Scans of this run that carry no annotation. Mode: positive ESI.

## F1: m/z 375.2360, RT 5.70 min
Mz 293.1860 Int 999 | Mz 275.1759 Int 904 | Mz 193.0980 Int 748 | Mz 149.1089 Int 253 | Mz 211.1087 Int 178 | Mz 276.1756 Int 158 | Mz 294.1904 Int 101 | Mz 165.1008 Int 56 | Mz 211.1191 Int 54 | Mz 253.1382 Int 43 | Mz 194.1013 Int 41 | Mz 150.1141 Int 31 | Mz 317.2037 Int 31 | Mz 265.1246 Int 31 | Mz 317.0282 Int 31 | Mz 265.1028 Int 30 | Mz 175.0904 Int 30 | Mz 237.0636 Int 29

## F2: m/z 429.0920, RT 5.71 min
Mz 193.0504 Int 999 | Mz 237.0767 Int 458 | Mz 149.0229 Int 344 | Mz 194.0593 Int 46 | Mz 194.0510 Int 44 | Mz 238.0803 Int 34 | Mz 207.0704 Int 34 | Mz 150.0292 Int 29 | Mz 203.0945 Int 28 | Mz 194.1653 Int 23 | Mz 100.0742 Int 22 | Mz 210.1475 Int 21 | Mz 128.0724 Int 21

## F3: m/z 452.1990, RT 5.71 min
Mz 250.1442 Int 999 | Mz 237.0845 Int 219 | Mz 306.1677 Int 194 | Mz 193.0464 Int 186 | Mz 274.7239 Int 174 | Mz 187.1254 Int 161 | Mz 237.0714 Int 149 | Mz 149.0248 Int 146 | Mz 273.0967 Int 131 | Mz 207.0674 Int 111 | Mz 279.1001 Int 108 | Mz 434.1693 Int 97 | Mz 251.1451 Int 94 | Mz 319.1040 Int 93 | Mz 353.1720 Int 81 | Mz 169.0580 Int 75 | Mz 326.0822 Int 75 | Mz 250.0752 Int 74

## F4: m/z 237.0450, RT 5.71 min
Mz 149.0236 Int 999 | Mz 193.0484 Int 127 | Mz 121.0288 Int 49 | Mz 93.0343 Int 32 | Mz 150.0254 Int 31

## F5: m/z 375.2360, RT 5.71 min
Mz 293.1873 Int 999 | Mz 275.1774 Int 943 | Mz 193.0995 Int 482 | Mz 193.0899 Int 185 | Mz 149.1092 Int 180 | Mz 294.1935 Int 124 | Mz 194.1004 Int 106 | Mz 276.1805 Int 101 | Mz 211.1052 Int 82 | Mz 193.1342 Int 73 | Mz 248.1677 Int 70 | Mz 258.1637 Int 59 | Mz 138.0637 Int 46 | Mz 123.0814 Int 46 | Mz 205.0947 Int 44 | Mz 207.0636 Int 43 | Mz 358.2523 Int 43 | Mz 286.1168 Int 43

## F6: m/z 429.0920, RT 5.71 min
Mz 193.0510 Int 999 | Mz 149.0244 Int 434 | Mz 237.0760 Int 314 | Mz 210.1488 Int 96 | Mz 237.0888 Int 66 | Mz 194.0524 Int 61 | Mz 207.0709 Int 39 | Mz 111.0457 Int 34 | Mz 238.0840 Int 27 | Mz 355.0884 Int 24 | Mz 146.1281 Int 23 | Mz 194.0609 Int 22 | Mz 129.1005 Int 21

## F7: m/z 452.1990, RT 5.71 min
Mz 237.0792 Int 999 | Mz 250.1360 Int 567 | Mz 250.1475 Int 551 | Mz 237.0686 Int 341 | Mz 112.1168 Int 289 | Mz 274.0956 Int 277 | Mz 306.1647 Int 274 | Mz 434.2059 Int 271 | Mz 207.0668 Int 262 | Mz 385.2143 Int 258 | Mz 235.1535 Int 231 | Mz 149.0232 Int 208 | Mz 251.1471 Int 208 | Mz 393.2115 Int 198 | Mz 302.7289 Int 192 | Mz 395.0943 Int 188 | Mz 354.1857 Int 185 | Mz 310.3118 Int 182

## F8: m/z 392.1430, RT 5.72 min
Mz 245.1390 Int 999 | Mz 149.0246 Int 912 | Mz 77.0403 Int 546 | Mz 269.1670 Int 488 | Mz 145.1022 Int 472 | Mz 100.1122 Int 441 | Mz 311.1603 Int 433 | Mz 375.2063 Int 433 | Mz 213.1998 Int 432 | Mz 236.2361 Int 409 | Mz 287.1896 Int 393 | Mz 333.1324 Int 393 | Mz 161.1397 Int 378 | Mz 246.9962 Int 378 | Mz 152.0413 Int 362 | Mz 223.1938 Int 362 | Mz 230.2166 Int 362 | Mz 275.1699 Int 362

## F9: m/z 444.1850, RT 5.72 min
Mz 362.1417 Int 999 | Mz 363.1311 Int 145 | Mz 207.0593 Int 114 | Mz 207.0726 Int 112 | Mz 363.1501 Int 106 | Mz 239.1352 Int 96 | Mz 427.1854 Int 88 | Mz 214.1010 Int 83 | Mz 344.1377 Int 71 | Mz 256.7131 Int 70 | Mz 209.1657 Int 65 | Mz 375.3049 Int 65 | Mz 167.0339 Int 60 | Mz 265.1352 Int 60 | Mz 133.0838 Int 59 | Mz 228.1625 Int 57 | Mz 277.1350 Int 57 | Mz 362.1187 Int 55

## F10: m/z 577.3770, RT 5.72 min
Mz 229.0471 Int 999 | Mz 207.0678 Int 949 | Mz 426.9884 Int 938 | Mz 265.1192 Int 703 | Mz 357.1734 Int 547 | Mz 559.2138 Int 495 | Mz 149.0273 Int 492 | Mz 266.1430 Int 486 | Mz 496.6898 Int 478 | Mz 461.1684 Int 469 | Mz 207.0583 Int 458 | Mz 177.1175 Int 452 | Mz 336.1844 Int 434 | Mz 363.2621 Int 434 | Mz 224.0736 Int 417 | Mz 321.1235 Int 408 | Mz 403.1004 Int 408 | Mz 340.2543 Int 400

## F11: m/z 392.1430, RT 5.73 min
Mz 99.0514 Int 999 | Mz 331.1979 Int 848 | Mz 149.0253 Int 823 | Mz 206.1686 Int 540 | Mz 196.1380 Int 534 | Mz 245.1357 Int 466 | Mz 284.0085 Int 465 | Mz 374.0662 Int 424 | Mz 156.1378 Int 417 | Mz 81.0795 Int 404 | Mz 253.1214 Int 397 | Mz 207.0684 Int 393 | Mz 246.9891 Int 380 | Mz 112.1180 Int 379 | Mz 147.1275 Int 376 | Mz 179.0752 Int 376 | Mz 254.1754 Int 371 | Mz 374.1535 Int 370

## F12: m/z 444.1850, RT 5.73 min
Mz 362.1428 Int 999 | Mz 444.1844 Int 161 | Mz 128.0757 Int 157 | Mz 149.0208 Int 134 | Mz 391.0616 Int 128 | Mz 228.1704 Int 120 | Mz 114.0917 Int 116 | Mz 89.0657 Int 94 | Mz 363.1497 Int 94 | Mz 195.1924 Int 89 | Mz 159.1203 Int 86 | Mz 341.1026 Int 81 | Mz 399.1142 Int 81 | Mz 386.1492 Int 79 | Mz 232.1688 Int 77 | Mz 141.0312 Int 73 | Mz 297.1985 Int 73 | Mz 221.0523 Int 70

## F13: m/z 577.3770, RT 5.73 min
Mz 265.1062 Int 999 | Mz 392.1382 Int 654 | Mz 380.1618 Int 638 | Mz 541.9090 Int 608 | Mz 207.0630 Int 601 | Mz 89.0619 Int 533 | Mz 149.0277 Int 488 | Mz 317.1864 Int 368 | Mz 491.2992 Int 353 | Mz 416.2427 Int 338 | Mz 278.1533 Int 323 | Mz 112.1112 Int 315 | Mz 141.0908 Int 315 | Mz 304.0882 Int 315 | Mz 491.0460 Int 308 | Mz 385.0946 Int 293 | Mz 393.1054 Int 293 | Mz 170.0838 Int 285

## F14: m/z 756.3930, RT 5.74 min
Mz 133.0865 Int 999 | Mz 193.0583 Int 481 | Mz 591.3626 Int 428 | Mz 721.3686 Int 420 | Mz 89.0618 Int 387 | Mz 133.0956 Int 375 | Mz 149.0277 Int 366 | Mz 369.1564 Int 351 | Mz 177.1079 Int 271 | Mz 177.1209 Int 237 | Mz 221.1372 Int 223 | Mz 413.1774 Int 200 | Mz 722.3650 Int 190 | Mz 281.1015 Int 189 | Mz 120.0904 Int 181 | Mz 547.3269 Int 173 | Mz 740.3834 Int 155 | Mz 395.1799 Int 130

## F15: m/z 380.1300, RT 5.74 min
Mz 336.1739 Int 999 | Mz 149.0246 Int 581 | Mz 254.0964 Int 452 | Mz 337.1852 Int 154 | Mz 255.1049 Int 136 | Mz 157.0493 Int 106 | Mz 261.2433 Int 90 | Mz 362.2161 Int 78 | Mz 207.0757 Int 71 | Mz 334.2562 Int 70 | Mz 337.1681 Int 64 | Mz 207.0647 Int 62 | Mz 97.0611 Int 53 | Mz 299.1560 Int 46 | Mz 340.1400 Int 46 | Mz 168.0956 Int 45 | Mz 121.1004 Int 43 | Mz 241.0319 Int 42

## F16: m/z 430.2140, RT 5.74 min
Mz 207.0658 Int 999 | Mz 210.1492 Int 714 | Mz 149.0240 Int 383 | Mz 128.0716 Int 329 | Mz 182.1572 Int 300 | Mz 111.0462 Int 271 | Mz 430.2080 Int 226 | Mz 185.0827 Int 144 | Mz 189.0611 Int 122 | Mz 208.0690 Int 120 | Mz 121.0351 Int 114 | Mz 203.0924 Int 112 | Mz 181.1855 Int 95 | Mz 275.1180 Int 94 | Mz 348.0849 Int 84 | Mz 114.0976 Int 83 | Mz 129.0686 Int 76 | Mz 206.0626 Int 76

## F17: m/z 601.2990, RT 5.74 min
Mz 601.2972 Int 999 | Mz 112.1141 Int 95 | Mz 520.3141 Int 90 | Mz 246.1451 Int 67 | Mz 582.2463 Int 67 | Mz 421.0881 Int 65 | Mz 302.1490 Int 64 | Mz 584.2298 Int 58 | Mz 523.6644 Int 51 | Mz 415.2741 Int 48 | Mz 323.2209 Int 47 | Mz 584.2775 Int 46 | Mz 567.2194 Int 43 | Mz 485.1678 Int 42 | Mz 519.2537 Int 42 | Mz 263.0547 Int 41 | Mz 391.9330 Int 41 | Mz 207.0563 Int 39

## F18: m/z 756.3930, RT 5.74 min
Mz 756.3829 Int 999 | Mz 133.0870 Int 978 | Mz 177.1100 Int 428 | Mz 281.1051 Int 410 | Mz 591.3655 Int 365 | Mz 175.0980 Int 336 | Mz 89.0585 Int 328 | Mz 544.8657 Int 286 | Mz 721.3646 Int 279 | Mz 177.1191 Int 273 | Mz 133.0800 Int 272 | Mz 325.1239 Int 258 | Mz 721.3867 Int 255 | Mz 592.3632 Int 237 | Mz 369.1631 Int 216 | Mz 221.1315 Int 213 | Mz 282.1147 Int 203 | Mz 501.2378 Int 199

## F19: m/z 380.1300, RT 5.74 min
Mz 336.1742 Int 999 | Mz 149.0247 Int 775 | Mz 337.1780 Int 291 | Mz 254.0970 Int 203 | Mz 207.0654 Int 107 | Mz 157.0455 Int 100 | Mz 292.1649 Int 71 | Mz 215.0926 Int 64 | Mz 254.0799 Int 61 | Mz 222.1745 Int 60 | Mz 336.1515 Int 53 | Mz 177.0540 Int 47 | Mz 254.1130 Int 46 | Mz 121.1085 Int 46 | Mz 363.2794 Int 45 | Mz 335.2407 Int 44 | Mz 123.0425 Int 43 | Mz 175.1618 Int 43

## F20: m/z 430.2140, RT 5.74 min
Mz 207.0663 Int 999 | Mz 149.0241 Int 566 | Mz 210.1455 Int 171 | Mz 210.1555 Int 154 | Mz 111.0428 Int 98 | Mz 272.1284 Int 66 | Mz 128.0712 Int 66 | Mz 430.2163 Int 63 | Mz 208.0707 Int 62 | Mz 412.2387 Int 59 | Mz 225.0464 Int 58 | Mz 331.1367 Int 57 | Mz 124.0594 Int 56 | Mz 112.1104 Int 52 | Mz 348.1037 Int 52 | Mz 250.1547 Int 51 | Mz 182.1621 Int 48 | Mz 114.0896 Int 47

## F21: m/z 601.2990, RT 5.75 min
Mz 207.0678 Int 999 | Mz 242.1461 Int 828 | Mz 511.8593 Int 828 | Mz 543.1715 Int 658 | Mz 149.0240 Int 646 | Mz 584.1974 Int 609 | Mz 310.2884 Int 597 | Mz 116.0781 Int 560 | Mz 490.1933 Int 560 | Mz 526.1558 Int 536 | Mz 583.2598 Int 536 | Mz 210.1478 Int 500 | Mz 401.0231 Int 463 | Mz 558.3200 Int 443 | Mz 535.6169 Int 438 | Mz 506.1602 Int 426 | Mz 357.1959 Int 402 | Mz 368.2286 Int 402

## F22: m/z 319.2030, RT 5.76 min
Mz 237.1623 Int 999 | Mz 236.9992 Int 441 | Mz 205.1329 Int 412 | Mz 278.1744 Int 312 | Mz 168.0837 Int 272 | Mz 274.1255 Int 247 | Mz 112.0403 Int 206 | Mz 123.0541 Int 185 | Mz 238.1614 Int 185 | Mz 260.1638 Int 170 | Mz 183.0651 Int 165 | Mz 278.1862 Int 145 | Mz 242.1549 Int 142 | Mz 302.1139 Int 138 | Mz 212.0669 Int 136 | Mz 215.0800 Int 121 | Mz 273.2389 Int 121 | Mz 108.0836 Int 117

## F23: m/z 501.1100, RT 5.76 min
Mz 207.0689 Int 999 | Mz 265.1035 Int 790 | Mz 425.0942 Int 776 | Mz 443.0876 Int 664 | Mz 269.0477 Int 632 | Mz 149.0252 Int 541 | Mz 420.1876 Int 415 | Mz 327.0771 Int 368 | Mz 219.0271 Int 360 | Mz 367.0405 Int 334 | Mz 354.1418 Int 317 | Mz 293.1612 Int 298 | Mz 425.0803 Int 286 | Mz 293.1463 Int 255 | Mz 443.1039 Int 254 | Mz 265.1216 Int 251 | Mz 430.2634 Int 247 | Mz 277.0713 Int 235

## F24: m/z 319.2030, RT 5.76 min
Mz 278.1688 Int 999 | Mz 278.1815 Int 791 | Mz 256.1185 Int 360 | Mz 205.1284 Int 356 | Mz 205.0941 Int 355 | Mz 155.0829 Int 350 | Mz 156.1036 Int 345 | Mz 237.1626 Int 339 | Mz 261.1239 Int 318 | Mz 149.0267 Int 317 | Mz 219.1934 Int 308 | Mz 189.0826 Int 303 | Mz 192.1436 Int 292 | Mz 220.1603 Int 287 | Mz 177.1336 Int 283 | Mz 135.0969 Int 277 | Mz 289.2420 Int 277 | Mz 247.0902 Int 271

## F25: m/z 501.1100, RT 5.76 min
Mz 207.0712 Int 999 | Mz 443.0905 Int 527 | Mz 269.0387 Int 387 | Mz 265.1027 Int 360 | Mz 223.1359 Int 336 | Mz 219.0185 Int 309 | Mz 337.2136 Int 296 | Mz 413.1241 Int 296 | Mz 363.0681 Int 265 | Mz 179.0336 Int 262 | Mz 139.1394 Int 258 | Mz 211.1476 Int 255 | Mz 229.0453 Int 245 | Mz 327.1004 Int 245 | Mz 149.0215 Int 241 | Mz 420.1394 Int 204 | Mz 202.1440 Int 200 | Mz 367.0361 Int 197

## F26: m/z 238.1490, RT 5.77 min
Mz 110.0983 Int 999 | Mz 83.0870 Int 657 | Mz 93.0695 Int 398 | Mz 111.0827 Int 358 | Mz 91.0508 Int 175 | Mz 138.0891 Int 160 | Mz 222.1324 Int 157 | Mz 139.0817 Int 153 | Mz 111.0778 Int 145 | Mz 107.0951 Int 126 | Mz 223.1297 Int 121 | Mz 91.0568 Int 111 | Mz 94.0730 Int 105 | Mz 182.1086 Int 97 | Mz 69.0689 Int 89 | Mz 203.1428 Int 88 | Mz 55.0535 Int 84 | Mz 223.1413 Int 83

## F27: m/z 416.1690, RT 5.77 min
Mz 287.0911 Int 999 | Mz 287.0793 Int 779 | Mz 305.0972 Int 721 | Mz 211.1566 Int 248 | Mz 207.0676 Int 236 | Mz 334.1093 Int 224 | Mz 284.1317 Int 215 | Mz 87.0494 Int 210 | Mz 334.1563 Int 208 | Mz 112.1101 Int 208 | Mz 112.1207 Int 203 | Mz 218.0970 Int 184 | Mz 288.0883 Int 163 | Mz 135.1109 Int 146 | Mz 220.0665 Int 142 | Mz 284.2043 Int 139 | Mz 149.0202 Int 137 | Mz 219.1444 Int 130

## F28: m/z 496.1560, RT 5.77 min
Mz 232.0687 Int 999 | Mz 207.0691 Int 370 | Mz 375.0313 Int 341 | Mz 287.1024 Int 200 | Mz 149.0254 Int 199 | Mz 247.0656 Int 195 | Mz 232.0843 Int 176 | Mz 265.1077 Int 174 | Mz 229.0432 Int 149 | Mz 188.0809 Int 138 | Mz 233.0751 Int 126 | Mz 272.1035 Int 126 | Mz 210.1499 Int 113 | Mz 277.0449 Int 111 | Mz 157.0466 Int 106 | Mz 351.2114 Int 96 | Mz 340.2650 Int 95 | Mz 317.0012 Int 90

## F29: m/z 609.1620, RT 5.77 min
Mz 609.1678 Int 999 | Mz 403.1036 Int 386 | Mz 207.0713 Int 123 | Mz 207.0609 Int 113 | Mz 269.1027 Int 108 | Mz 493.1696 Int 102 | Mz 363.0695 Int 91 | Mz 269.0930 Int 82 | Mz 189.0612 Int 79 | Mz 315.1116 Int 75 | Mz 551.1364 Int 72 | Mz 327.1080 Int 68 | Mz 513.0776 Int 67 | Mz 425.0913 Int 63 | Mz 479.3805 Int 62 | Mz 404.0984 Int 59 | Mz 265.1066 Int 58 | Mz 537.2543 Int 58

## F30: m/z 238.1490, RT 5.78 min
Mz 110.0969 Int 999 | Mz 83.0858 Int 543 | Mz 111.0814 Int 449 | Mz 222.1281 Int 233 | Mz 110.1058 Int 206 | Mz 100.1101 Int 185 | Mz 138.0939 Int 179 | Mz 93.0713 Int 175 | Mz 69.0758 Int 162 | Mz 105.0729 Int 162 | Mz 95.0865 Int 158 | Mz 223.1316 Int 154 | Mz 222.1196 Int 146 | Mz 209.1266 Int 139 | Mz 194.0898 Int 137 | Mz 67.0552 Int 134 | Mz 111.1117 Int 123 | Mz 179.0310 Int 115

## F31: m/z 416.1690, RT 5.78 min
Mz 287.0863 Int 999 | Mz 207.0639 Int 295 | Mz 305.0987 Int 238 | Mz 356.2634 Int 172 | Mz 112.1109 Int 170 | Mz 334.1016 Int 156 | Mz 334.1178 Int 143 | Mz 399.2675 Int 141 | Mz 305.0816 Int 126 | Mz 202.0957 Int 112 | Mz 271.2207 Int 110 | Mz 335.0892 Int 110 | Mz 207.0787 Int 106 | Mz 265.1228 Int 106 | Mz 180.1772 Int 102 | Mz 187.1217 Int 102 | Mz 282.1964 Int 102 | Mz 375.1339 Int 102

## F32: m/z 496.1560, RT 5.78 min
Mz 232.0693 Int 999 | Mz 229.0468 Int 402 | Mz 207.0645 Int 352 | Mz 375.0471 Int 230 | Mz 247.0680 Int 217 | Mz 157.0497 Int 183 | Mz 439.3712 Int 173 | Mz 272.1097 Int 136 | Mz 215.0929 Int 129 | Mz 149.0210 Int 115 | Mz 352.7987 Int 114 | Mz 265.1073 Int 111 | Mz 453.1260 Int 105 | Mz 375.0302 Int 104 | Mz 273.1062 Int 98 | Mz 225.1573 Int 97 | Mz 296.2426 Int 94 | Mz 316.9975 Int 94

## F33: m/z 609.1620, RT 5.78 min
Mz 269.1014 Int 999 | Mz 403.0980 Int 953 | Mz 363.0731 Int 795 | Mz 207.0617 Int 588 | Mz 327.1257 Int 584 | Mz 229.0687 Int 430 | Mz 265.1040 Int 310 | Mz 315.1609 Int 286 | Mz 454.2340 Int 286 | Mz 253.2387 Int 275 | Mz 339.0858 Int 264 | Mz 255.0869 Int 256 | Mz 453.1533 Int 256 | Mz 189.0555 Int 241 | Mz 266.1183 Int 230 | Mz 364.0635 Int 230 | Mz 604.4568 Int 230 | Mz 331.1704 Int 222

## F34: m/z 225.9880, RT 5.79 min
Mz 211.1370 Int 999 | Mz 210.1267 Int 926 | Mz 196.1160 Int 919 | Mz 197.0995 Int 275 | Mz 169.1046 Int 263 | Mz 212.1387 Int 258 | Mz 183.1121 Int 247 | Mz 166.0202 Int 207 | Mz 157.0660 Int 202 | Mz 182.0997 Int 202 | Mz 96.0621 Int 185 | Mz 139.9908 Int 185 | Mz 208.1215 Int 185 | Mz 212.1122 Int 179 | Mz 124.9005 Int 174 | Mz 128.0628 Int 168 | Mz 123.0816 Int 151 | Mz 134.1015 Int 140

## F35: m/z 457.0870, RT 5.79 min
Mz 229.0497 Int 999 | Mz 149.0230 Int 933 | Mz 207.0678 Int 914 | Mz 341.2276 Int 636 | Mz 381.0578 Int 622 | Mz 149.0696 Int 506 | Mz 171.0046 Int 497 | Mz 207.1173 Int 396 | Mz 149.0783 Int 295 | Mz 399.1677 Int 283 | Mz 149.0333 Int 269 | Mz 147.1077 Int 251 | Mz 341.2162 Int 209 | Mz 233.1022 Int 188 | Mz 265.1005 Int 173 | Mz 285.1819 Int 172 | Mz 324.2097 Int 172 | Mz 114.0919 Int 161

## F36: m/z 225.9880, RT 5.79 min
Mz 210.1309 Int 999 | Mz 211.1392 Int 822 | Mz 182.0960 Int 628 | Mz 196.1190 Int 395 | Mz 196.1093 Int 383 | Mz 138.1075 Int 209 | Mz 98.9648 Int 204 | Mz 67.0564 Int 199 | Mz 133.1044 Int 199 | Mz 194.1085 Int 199 | Mz 99.9670 Int 184 | Mz 105.0712 Int 184 | Mz 125.9359 Int 158 | Mz 173.0873 Int 158 | Mz 199.0778 Int 148 | Mz 81.0364 Int 138 | Mz 92.0400 Int 128 | Mz 97.9734 Int 128

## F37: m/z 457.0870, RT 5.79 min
Mz 229.0505 Int 999 | Mz 341.2255 Int 892 | Mz 149.0227 Int 525 | Mz 207.0641 Int 472 | Mz 149.0759 Int 259 | Mz 381.0572 Int 224 | Mz 189.0150 Int 154 | Mz 149.0683 Int 149 | Mz 399.1675 Int 148 | Mz 413.2436 Int 127 | Mz 265.1059 Int 125 | Mz 266.2286 Int 125 | Mz 147.1044 Int 115 | Mz 313.2202 Int 111 | Mz 323.2256 Int 105 | Mz 112.1113 Int 104 | Mz 323.1526 Int 100 | Mz 251.0615 Int 97

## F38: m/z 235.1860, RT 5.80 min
Mz 136.1120 Int 999 | Mz 153.1400 Int 494 | Mz 136.1232 Int 161 | Mz 137.1153 Int 90 | Mz 106.0743 Int 62 | Mz 106.0397 Int 54 | Mz 180.0924 Int 48 | Mz 145.1070 Int 44 | Mz 177.1586 Int 42 | Mz 183.1151 Int 41 | Mz 207.0873 Int 39 | Mz 71.0642 Int 35 | Mz 79.0562 Int 35 | Mz 129.0300 Int 34 | Mz 125.0762 Int 30 | Mz 179.0826 Int 28 | Mz 115.0527 Int 27 | Mz 110.9766 Int 26

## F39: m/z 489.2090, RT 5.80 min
Mz 114.0931 Int 999 | Mz 149.0252 Int 859 | Mz 444.8778 Int 769 | Mz 206.0539 Int 678 | Mz 211.1943 Int 643 | Mz 207.0650 Int 584 | Mz 472.3329 Int 566 | Mz 335.1863 Int 517 | Mz 407.1247 Int 510 | Mz 472.2793 Int 482 | Mz 429.1636 Int 468 | Mz 279.1349 Int 450 | Mz 226.1942 Int 431 | Mz 197.0816 Int 419 | Mz 208.0716 Int 391 | Mz 157.0475 Int 387 | Mz 425.1605 Int 384 | Mz 458.2468 Int 384

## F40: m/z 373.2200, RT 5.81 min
Mz 204.1024 Int 999 | Mz 188.1055 Int 722 | Mz 186.0912 Int 541 | Mz 287.1747 Int 538 | Mz 288.1846 Int 367 | Mz 246.1569 Int 367 | Mz 228.1395 Int 314 | Mz 298.1510 Int 297 | Mz 149.0231 Int 280 | Mz 101.0598 Int 252 | Mz 246.1483 Int 231 | Mz 147.0498 Int 218 | Mz 264.1610 Int 213 | Mz 165.1001 Int 210 | Mz 114.0908 Int 199 | Mz 356.2061 Int 196 | Mz 330.1217 Int 187 | Mz 105.0324 Int 179

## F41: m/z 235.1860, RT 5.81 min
Mz 136.1130 Int 999 | Mz 153.1389 Int 465 | Mz 71.0601 Int 178 | Mz 137.1150 Int 99 | Mz 91.0560 Int 51 | Mz 71.0655 Int 42 | Mz 137.0744 Int 32 | Mz 117.0717 Int 25 | Mz 55.0557 Int 24 | Mz 98.9796 Int 24 | Mz 134.0916 Int 24 | Mz 119.0822 Int 21 | Mz 149.0961 Int 21 | Mz 135.1133 Int 21 | Mz 146.1049 Int 20

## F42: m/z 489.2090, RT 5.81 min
Mz 265.1105 Int 999 | Mz 467.2566 Int 834 | Mz 112.1176 Int 785 | Mz 210.1457 Int 677 | Mz 207.0614 Int 619 | Mz 256.2065 Int 595 | Mz 333.2632 Int 587 | Mz 114.0993 Int 556 | Mz 206.0481 Int 529 | Mz 149.0227 Int 512 | Mz 471.2032 Int 496 | Mz 99.1094 Int 479 | Mz 228.1223 Int 430 | Mz 277.2401 Int 430 | Mz 445.1367 Int 430 | Mz 337.1533 Int 405 | Mz 287.0651 Int 397 | Mz 481.2534 Int 397

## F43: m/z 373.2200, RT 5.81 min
Mz 287.1724 Int 999 | Mz 204.1045 Int 894 | Mz 186.0902 Int 611 | Mz 186.0996 Int 464 | Mz 287.1841 Int 405 | Mz 264.1567 Int 347 | Mz 178.9370 Int 342 | Mz 274.1346 Int 286 | Mz 288.1783 Int 272 | Mz 188.1080 Int 239 | Mz 228.1322 Int 231 | Mz 189.1113 Int 221 | Mz 165.0920 Int 200 | Mz 246.1480 Int 197 | Mz 101.0595 Int 195 | Mz 186.1327 Int 188 | Mz 355.1647 Int 188 | Mz 248.1363 Int 180

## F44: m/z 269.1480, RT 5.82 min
Mz 105.0225 Int 999 | Mz 187.1005 Int 652 | Mz 170.0725 Int 107 | Mz 188.1063 Int 49 | Mz 106.0262 Int 36

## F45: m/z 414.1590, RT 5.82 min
Mz 343.1385 Int 999 | Mz 340.1789 Int 845 | Mz 208.0697 Int 548 | Mz 291.0629 Int 430 | Mz 178.9340 Int 397 | Mz 150.0267 Int 395 | Mz 414.1631 Int 285 | Mz 207.0644 Int 259 | Mz 396.1822 Int 237 | Mz 149.0301 Int 224 | Mz 150.0374 Int 181 | Mz 374.2138 Int 169 | Mz 343.1572 Int 160 | Mz 207.0737 Int 157 | Mz 340.6764 Int 148 | Mz 149.0223 Int 141 | Mz 294.0564 Int 128 | Mz 105.0801 Int 112

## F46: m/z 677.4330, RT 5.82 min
Mz 668.9395 Int 999 | Mz 635.8348 Int 767 | Mz 440.2560 Int 750 | Mz 669.2845 Int 731 | Mz 509.3250 Int 714 | Mz 199.0604 Int 696 | Mz 472.4746 Int 696 | Mz 669.4639 Int 696 | Mz 223.1796 Int 678 | Mz 229.0557 Int 678 | Mz 297.0721 Int 660 | Mz 328.0988 Int 660 | Mz 427.1857 Int 660 | Mz 463.0947 Int 642 | Mz 492.0593 Int 642 | Mz 519.0476 Int 625 | Mz 296.0805 Int 589 | Mz 332.1064 Int 589

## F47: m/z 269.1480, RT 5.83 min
Mz 187.1005 Int 999 | Mz 105.0204 Int 837 | Mz 105.0272 Int 595 | Mz 170.0721 Int 93 | Mz 188.1049 Int 66 | Mz 135.1207 Int 60 | Mz 188.0954 Int 45 | Mz 170.0811 Int 42 | Mz 188.1169 Int 33 | Mz 173.0648 Int 31 | Mz 106.0185 Int 30 | Mz 149.0270 Int 28 | Mz 78.0134 Int 24 | Mz 121.1023 Int 24 | Mz 187.1292 Int 22 | Mz 170.1247 Int 21 | Mz 137.0632 Int 21 | Mz 90.0102 Int 20

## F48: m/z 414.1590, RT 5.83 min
Mz 150.0267 Int 999 | Mz 149.0234 Int 977 | Mz 207.0713 Int 648 | Mz 340.1801 Int 444 | Mz 343.1449 Int 430 | Mz 343.1313 Int 422 | Mz 149.0320 Int 372 | Mz 208.0670 Int 356 | Mz 340.6886 Int 311 | Mz 150.0365 Int 295 | Mz 138.0690 Int 288 | Mz 341.1887 Int 266 | Mz 114.0934 Int 262 | Mz 209.0735 Int 262 | Mz 191.1140 Int 210 | Mz 373.2192 Int 185 | Mz 184.1090 Int 172 | Mz 323.2379 Int 152

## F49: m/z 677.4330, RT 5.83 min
Mz 630.3141 Int 999 | Mz 353.1511 Int 937 | Mz 592.0651 Int 937 | Mz 660.2396 Int 937 | Mz 602.1772 Int 889 | Mz 634.3295 Int 858 | Mz 507.5591 Int 843 | Mz 659.1811 Int 796 | Mz 234.1531 Int 734 | Mz 517.2550 Int 718 | Mz 185.0908 Int 703 | Mz 661.4305 Int 686 | Mz 415.1414 Int 671 | Mz 579.1038 Int 671 | Mz 577.3080 Int 624 | Mz 537.5164 Int 562 | Mz 606.0698 Int 531 | Mz 380.3963 Int 515

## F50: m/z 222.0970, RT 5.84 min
Mz 207.1044 Int 999 | Mz 178.0542 Int 297 | Mz 220.1147 Int 200 | Mz 206.1004 Int 184 | Mz 194.0956 Int 124 | Mz 137.0260 Int 104 | Mz 208.1064 Int 91 | Mz 165.0687 Int 88 | Mz 179.0834 Int 75 | Mz 151.0367 Int 71 | Mz 205.0930 Int 68 | Mz 205.0681 Int 64 | Mz 136.0220 Int 58 | Mz 152.0307 Int 53 | Mz 91.0613 Int 52 | Mz 191.0719 Int 51 | Mz 179.0458 Int 47 | Mz 192.0797 Int 44

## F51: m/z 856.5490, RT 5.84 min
Mz 839.5279 Int 999 | Mz 840.5380 Int 267 | Mz 133.0858 Int 259 | Mz 177.1158 Int 236 | Mz 557.3712 Int 106 | Mz 89.0605 Int 94 | Mz 231.1582 Int 92 | Mz 451.2983 Int 88 | Mz 671.3386 Int 76 | Mz 557.3531 Int 71 | Mz 89.0546 Int 71 | Mz 513.3484 Int 66 | Mz 809.6047 Int 65 | Mz 386.1300 Int 60 | Mz 856.5524 Int 58 | Mz 602.3929 Int 57 | Mz 838.9113 Int 53 | Mz 99.0799 Int 52

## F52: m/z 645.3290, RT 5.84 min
Mz 583.2390 Int 999 | Mz 627.4199 Int 657 | Mz 338.1596 Int 618 | Mz 607.2760 Int 578 | Mz 546.2563 Int 565 | Mz 471.1918 Int 552 | Mz 624.3589 Int 526 | Mz 366.2593 Int 500 | Mz 100.1171 Int 486 | Mz 316.1278 Int 447 | Mz 489.2892 Int 434 | Mz 628.3338 Int 434 | Mz 639.4671 Int 421 | Mz 603.0630 Int 408 | Mz 288.9776 Int 394 | Mz 331.1733 Int 394 | Mz 553.5554 Int 394 | Mz 563.2900 Int 394

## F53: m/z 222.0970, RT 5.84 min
Mz 207.1048 Int 999 | Mz 178.0513 Int 507 | Mz 151.0402 Int 366 | Mz 179.0439 Int 349 | Mz 150.0364 Int 346 | Mz 195.1133 Int 257 | Mz 137.0273 Int 251 | Mz 220.1101 Int 248 | Mz 178.0632 Int 180 | Mz 206.1068 Int 142 | Mz 136.0216 Int 136 | Mz 137.0343 Int 133 | Mz 137.0181 Int 128 | Mz 206.0961 Int 126 | Mz 115.0544 Int 113 | Mz 165.0739 Int 108 | Mz 191.0736 Int 101 | Mz 180.0907 Int 96

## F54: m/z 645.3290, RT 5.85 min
Mz 207.0693 Int 999 | Mz 496.1719 Int 690 | Mz 472.3058 Int 679 | Mz 640.0599 Int 628 | Mz 351.2098 Int 607 | Mz 544.1989 Int 607 | Mz 312.1634 Int 597 | Mz 541.1749 Int 484 | Mz 406.2494 Int 443 | Mz 442.4100 Int 432 | Mz 458.0968 Int 412 | Mz 121.0717 Int 391 | Mz 114.0927 Int 381 | Mz 337.2135 Int 371 | Mz 408.3002 Int 371 | Mz 604.3087 Int 371 | Mz 546.5613 Int 360 | Mz 190.1304 Int 350

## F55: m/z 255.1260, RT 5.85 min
Mz 146.0602 Int 999 | Mz 98.0248 Int 980 | Mz 133.1047 Int 587 | Mz 174.7991 Int 561 | Mz 180.1169 Int 561 | Mz 70.0331 Int 511 | Mz 146.0672 Int 509 | Mz 209.0577 Int 486 | Mz 173.0886 Int 436 | Mz 238.0540 Int 409 | Mz 181.0712 Int 369 | Mz 143.0858 Int 344 | Mz 209.1000 Int 344 | Mz 137.0598 Int 335 | Mz 197.1314 Int 319 | Mz 208.1194 Int 319 | Mz 114.9890 Int 310 | Mz 219.0925 Int 293

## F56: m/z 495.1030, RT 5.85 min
Mz 265.1043 Int 999 | Mz 317.0409 Int 876 | Mz 149.0306 Int 680 | Mz 437.1465 Int 506 | Mz 205.0976 Int 442 | Mz 273.0906 Int 437 | Mz 455.2151 Int 422 | Mz 450.7312 Int 400 | Mz 207.0634 Int 395 | Mz 473.2450 Int 395 | Mz 323.2481 Int 374 | Mz 263.0182 Int 369 | Mz 421.0551 Int 353 | Mz 317.0270 Int 342 | Mz 391.0887 Int 332 | Mz 472.2406 Int 322 | Mz 367.9548 Int 311 | Mz 237.0643 Int 295

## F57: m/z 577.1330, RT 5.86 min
Mz 229.0505 Int 999 | Mz 265.1069 Int 978 | Mz 363.0721 Int 717 | Mz 179.0385 Int 677 | Mz 495.6684 Int 651 | Mz 501.1479 Int 651 | Mz 207.0696 Int 575 | Mz 207.0566 Int 562 | Mz 412.2516 Int 559 | Mz 421.1228 Int 513 | Mz 478.1539 Int 486 | Mz 338.1965 Int 434 | Mz 363.0592 Int 420 | Mz 491.7035 Int 414 | Mz 422.1193 Int 401 | Mz 406.7014 Int 361 | Mz 560.1706 Int 348 | Mz 303.0646 Int 329

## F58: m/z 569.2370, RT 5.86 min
Mz 421.2394 Int 999 | Mz 264.8419 Int 108 | Mz 529.1525 Int 104 | Mz 120.0879 Int 100 | Mz 100.1153 Int 95 | Mz 422.2411 Int 95 | Mz 208.1116 Int 94 | Mz 247.0948 Int 91 | Mz 379.2368 Int 91 | Mz 293.1411 Int 89 | Mz 149.0231 Int 87 | Mz 224.1018 Int 87 | Mz 224.1704 Int 87 | Mz 207.0609 Int 84 | Mz 524.3853 Int 83 | Mz 188.1087 Int 81 | Mz 265.1044 Int 81 | Mz 345.1041 Int 74

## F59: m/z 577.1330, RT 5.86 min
Mz 112.1135 Int 999 | Mz 229.0477 Int 994 | Mz 179.0356 Int 935 | Mz 215.0904 Int 930 | Mz 179.0284 Int 889 | Mz 229.0610 Int 751 | Mz 207.0677 Int 724 | Mz 461.1379 Int 724 | Mz 265.1007 Int 697 | Mz 421.1262 Int 691 | Mz 403.1078 Int 638 | Mz 363.0651 Int 569 | Mz 529.3802 Int 569 | Mz 265.1151 Int 537 | Mz 157.0523 Int 517 | Mz 219.1485 Int 508 | Mz 404.7054 Int 508 | Mz 295.2250 Int 491

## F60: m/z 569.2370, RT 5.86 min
Mz 421.2434 Int 999 | Mz 421.2234 Int 186 | Mz 551.2536 Int 79 | Mz 551.2277 Int 70 | Mz 552.4082 Int 68 | Mz 157.0597 Int 66 | Mz 451.2265 Int 66 | Mz 560.2130 Int 63 | Mz 105.0331 Int 57 | Mz 359.1567 Int 56 | Mz 552.2121 Int 56 | Mz 308.1618 Int 55 | Mz 265.1713 Int 53 | Mz 375.1260 Int 52 | Mz 406.2455 Int 50 | Mz 471.5290 Int 50 | Mz 96.0894 Int 49 | Mz 499.2766 Int 49

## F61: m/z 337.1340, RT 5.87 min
Mz 281.1051 Int 999 | Mz 99.0482 Int 762 | Mz 210.0810 Int 496 | Mz 193.0651 Int 482 | Mz 167.1158 Int 431 | Mz 111.0506 Int 409 | Mz 198.1223 Int 403 | Mz 278.1190 Int 403 | Mz 320.1216 Int 374 | Mz 319.1899 Int 345 | Mz 123.0787 Int 338 | Mz 293.1451 Int 338 | Mz 181.0887 Int 331 | Mz 130.0027 Int 316 | Mz 237.1789 Int 309 | Mz 279.0850 Int 309 | Mz 280.1701 Int 309 | Mz 183.1029 Int 302

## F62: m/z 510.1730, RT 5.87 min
Mz 232.0702 Int 999 | Mz 261.0839 Int 492 | Mz 301.1195 Int 280 | Mz 207.0667 Int 197 | Mz 272.1032 Int 196 | Mz 301.1316 Int 116 | Mz 217.1312 Int 113 | Mz 233.0784 Int 108 | Mz 112.1136 Int 91 | Mz 475.1721 Int 91 | Mz 409.7876 Int 90 | Mz 220.1840 Int 89 | Mz 492.2823 Int 84 | Mz 103.0649 Int 82 | Mz 304.0027 Int 80 | Mz 449.1627 Int 79 | Mz 348.9894 Int 71 | Mz 133.0862 Int 70

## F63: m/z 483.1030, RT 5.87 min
Mz 215.0508 Int 999 | Mz 363.0666 Int 558 | Mz 364.0826 Int 488 | Mz 149.0246 Int 487 | Mz 363.0817 Int 450 | Mz 434.2859 Int 346 | Mz 368.2057 Int 339 | Mz 335.1076 Int 291 | Mz 449.0458 Int 278 | Mz 113.0694 Int 250 | Mz 221.1138 Int 243 | Mz 229.0581 Int 238 | Mz 285.1423 Int 237 | Mz 207.0659 Int 216 | Mz 402.0925 Int 216 | Mz 318.2163 Int 202 | Mz 403.2690 Int 202 | Mz 268.1084 Int 185

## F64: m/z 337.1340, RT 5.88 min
Mz 105.0365 Int 999 | Mz 149.0221 Int 798 | Mz 175.1251 Int 670 | Mz 147.0541 Int 611 | Mz 167.1304 Int 601 | Mz 221.1144 Int 601 | Mz 167.0435 Int 591 | Mz 200.0871 Int 512 | Mz 213.0199 Int 502 | Mz 167.1154 Int 492 | Mz 210.1488 Int 482 | Mz 137.1026 Int 473 | Mz 251.0827 Int 463 | Mz 149.1003 Int 453 | Mz 231.1857 Int 453 | Mz 278.2589 Int 453 | Mz 255.9290 Int 443 | Mz 190.1268 Int 404

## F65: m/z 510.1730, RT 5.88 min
Mz 232.0702 Int 999 | Mz 261.0848 Int 370 | Mz 207.0659 Int 299 | Mz 301.1107 Int 289 | Mz 272.1055 Int 146 | Mz 301.1204 Int 143 | Mz 286.1218 Int 107 | Mz 149.0294 Int 103 | Mz 244.2051 Int 103 | Mz 314.1344 Int 103 | Mz 429.1584 Int 101 | Mz 126.1348 Int 100 | Mz 304.0016 Int 100 | Mz 231.8866 Int 97 | Mz 279.1420 Int 96 | Mz 114.0897 Int 93 | Mz 262.0952 Int 93 | Mz 208.0699 Int 89

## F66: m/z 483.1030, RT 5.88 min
Mz 363.0692 Int 999 | Mz 215.0530 Int 616 | Mz 207.0677 Int 288 | Mz 215.0627 Int 223 | Mz 338.2132 Int 176 | Mz 100.1190 Int 170 | Mz 273.0954 Int 170 | Mz 267.0959 Int 164 | Mz 321.0533 Int 160 | Mz 265.1115 Int 132 | Mz 259.1900 Int 122 | Mz 242.0718 Int 117 | Mz 465.2793 Int 117 | Mz 165.0999 Int 107 | Mz 265.1204 Int 104 | Mz 402.1791 Int 102 | Mz 231.0642 Int 100 | Mz 483.1063 Int 95

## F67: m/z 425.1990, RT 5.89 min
Mz 229.0470 Int 999 | Mz 229.0593 Int 861 | Mz 343.1688 Int 597 | Mz 247.1943 Int 590 | Mz 171.0085 Int 472 | Mz 407.2152 Int 424 | Mz 83.0859 Int 382 | Mz 380.2155 Int 382 | Mz 112.1147 Int 375 | Mz 193.0478 Int 375 | Mz 230.0598 Int 367 | Mz 198.1532 Int 361 | Mz 149.0266 Int 341 | Mz 204.1204 Int 340 | Mz 220.9671 Int 326 | Mz 344.2048 Int 313 | Mz 193.9746 Int 305 | Mz 294.1351 Int 299

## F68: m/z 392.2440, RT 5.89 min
Mz 149.0271 Int 999 | Mz 280.1537 Int 484 | Mz 375.1801 Int 455 | Mz 100.0462 Int 387 | Mz 305.1800 Int 382 | Mz 154.0912 Int 348 | Mz 152.0749 Int 345 | Mz 112.1138 Int 334 | Mz 198.0897 Int 325 | Mz 155.1296 Int 310 | Mz 317.1370 Int 307 | Mz 189.0627 Int 300 | Mz 275.1349 Int 300 | Mz 349.2098 Int 300 | Mz 232.1291 Int 295 | Mz 237.1525 Int 290 | Mz 166.1297 Int 280 | Mz 220.1383 Int 247

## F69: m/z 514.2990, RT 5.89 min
Mz 133.0856 Int 999 | Mz 303.1935 Int 515 | Mz 433.1400 Int 426 | Mz 89.0647 Int 386 | Mz 207.0634 Int 364 | Mz 479.2847 Int 337 | Mz 247.0582 Int 316 | Mz 99.0437 Int 302 | Mz 497.3636 Int 299 | Mz 247.1042 Int 269 | Mz 87.0436 Int 264 | Mz 404.2870 Int 260 | Mz 196.1797 Int 256 | Mz 303.1782 Int 247 | Mz 206.1305 Int 238 | Mz 415.2560 Int 234 | Mz 208.0679 Int 233 | Mz 362.0321 Int 230

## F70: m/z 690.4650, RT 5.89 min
Mz 523.3342 Int 999 | Mz 642.1621 Int 881 | Mz 403.1025 Int 821 | Mz 419.0656 Int 802 | Mz 453.1542 Int 623 | Mz 573.3856 Int 613 | Mz 661.3059 Int 603 | Mz 451.6931 Int 534 | Mz 673.2330 Int 507 | Mz 440.0481 Int 485 | Mz 530.2731 Int 465 | Mz 572.1694 Int 445 | Mz 266.1162 Int 435 | Mz 319.0307 Int 406 | Mz 149.0246 Int 396 | Mz 632.1906 Int 386 | Mz 220.8237 Int 376 | Mz 310.1179 Int 356

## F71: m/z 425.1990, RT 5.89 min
Mz 229.0512 Int 999 | Mz 207.0690 Int 472 | Mz 229.0590 Int 300 | Mz 204.9809 Int 291 | Mz 375.3158 Int 282 | Mz 164.0890 Int 265 | Mz 332.1530 Int 261 | Mz 344.1923 Int 219 | Mz 151.0584 Int 208 | Mz 205.9850 Int 202 | Mz 322.0757 Int 202 | Mz 407.2055 Int 198 | Mz 112.1100 Int 194 | Mz 343.1658 Int 194 | Mz 344.0574 Int 194 | Mz 121.0691 Int 190 | Mz 188.1054 Int 181 | Mz 127.0421 Int 177

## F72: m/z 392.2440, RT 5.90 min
Mz 392.2434 Int 999 | Mz 149.0230 Int 866 | Mz 113.1039 Int 503 | Mz 108.0945 Int 461 | Mz 375.1486 Int 461 | Mz 143.0885 Int 426 | Mz 299.2325 Int 412 | Mz 100.1165 Int 384 | Mz 197.1389 Int 363 | Mz 310.1982 Int 310 | Mz 167.0356 Int 307 | Mz 210.0783 Int 307 | Mz 234.0892 Int 307 | Mz 305.1093 Int 307 | Mz 352.1599 Int 300 | Mz 178.0448 Int 293 | Mz 262.0504 Int 286 | Mz 291.1225 Int 286

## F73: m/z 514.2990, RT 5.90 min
Mz 265.1104 Int 999 | Mz 133.0847 Int 714 | Mz 133.0930 Int 487 | Mz 303.1815 Int 485 | Mz 229.1740 Int 444 | Mz 108.0885 Int 407 | Mz 229.0502 Int 366 | Mz 414.1398 Int 354 | Mz 207.0760 Int 339 | Mz 498.2624 Int 325 | Mz 117.0569 Int 309 | Mz 149.0246 Int 304 | Mz 157.0542 Int 233 | Mz 148.0864 Int 230 | Mz 298.9866 Int 218 | Mz 89.0578 Int 211 | Mz 382.1566 Int 210 | Mz 146.0970 Int 206

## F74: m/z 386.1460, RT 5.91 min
Mz 304.0982 Int 999 | Mz 286.0871 Int 808 | Mz 260.1077 Int 386 | Mz 305.1026 Int 131 | Mz 261.1110 Int 88 | Mz 304.1497 Int 62 | Mz 149.0239 Int 62 | Mz 207.0671 Int 56 | Mz 304.1864 Int 50 | Mz 304.1344 Int 49 | Mz 287.0899 Int 37 | Mz 213.0798 Int 36 | Mz 155.0294 Int 33 | Mz 114.0918 Int 32 | Mz 152.1097 Int 28 | Mz 253.1414 Int 23 | Mz 205.1457 Int 23 | Mz 144.0709 Int 21

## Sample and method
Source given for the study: cover crops
Preparation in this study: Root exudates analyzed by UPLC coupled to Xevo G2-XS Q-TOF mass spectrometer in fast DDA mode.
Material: root exudate
Project: CoverCrop RootExudates LCMS/MS DDA
